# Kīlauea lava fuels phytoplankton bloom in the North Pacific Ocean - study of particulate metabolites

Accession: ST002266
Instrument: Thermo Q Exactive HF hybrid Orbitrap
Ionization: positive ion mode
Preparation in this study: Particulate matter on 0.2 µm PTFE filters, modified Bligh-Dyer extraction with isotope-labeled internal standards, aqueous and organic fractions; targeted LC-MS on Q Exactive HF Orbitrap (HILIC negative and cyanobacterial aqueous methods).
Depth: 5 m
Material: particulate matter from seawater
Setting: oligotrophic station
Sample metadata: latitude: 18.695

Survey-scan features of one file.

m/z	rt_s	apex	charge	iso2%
199.9879	238	1.2e6	-	-
95.0496	241	1.4e6	-	-
95.0496	245	1.3e6	-	-
199.9879	248	1.3e6	-	-
476.3065	248	1.9e6	1	4
95.0496	250	1.2e6	-	-
383.1529	255	3.5e6	1	3
95.0496	257	1.0e6	-	-
95.0496	259	1.0e6	-	-
95.0496	261	8.7e5	-	-
95.0496	263	8.9e5	-	-
95.0496	267	8.9e5	-	-
95.0496	269	8.7e5	-	-
520.3330	270	1.2e6	1	5
95.0496	272	8.7e5	-	-
181.1018	297	8.2e6	1	2
134.0903	297	2.0e6	1	6
135.0965	297	1.3e6	1	-
171.5678	297	1.2e6	2	-
133.0840	297	1.1e6	1	16
151.0546	297	1.0e6	2	-
182.1054	297	9.0e5	1	-
180.0957	298	1.0e6	-	-
95.0496	306	9.2e5	-	-
118.0653	306	3.7e6	-	-
199.9878	306	1.3e6	-	-
95.0496	307	9.7e5	-	-
143.0395	335	1.9e6	-	-
200.1465	379	1.4e6	1	-
111.0919	393	1.4e6	-	-
97.9917	397	4.0e6	-	-
167.0127	399	8.6e6	-	-
199.9878	400	9.9e5	-	-
154.9901	400	4.5e6	-	-
199.9879	420	9.7e5	-	-
94.0455	434	2.5e6	1	-
164.0668	446	1.9e6	-	-
145.0351	460	2.7e6	-	-
246.2428	460	2.4e6	1	-
255.1590	475	1.3e6	1	-
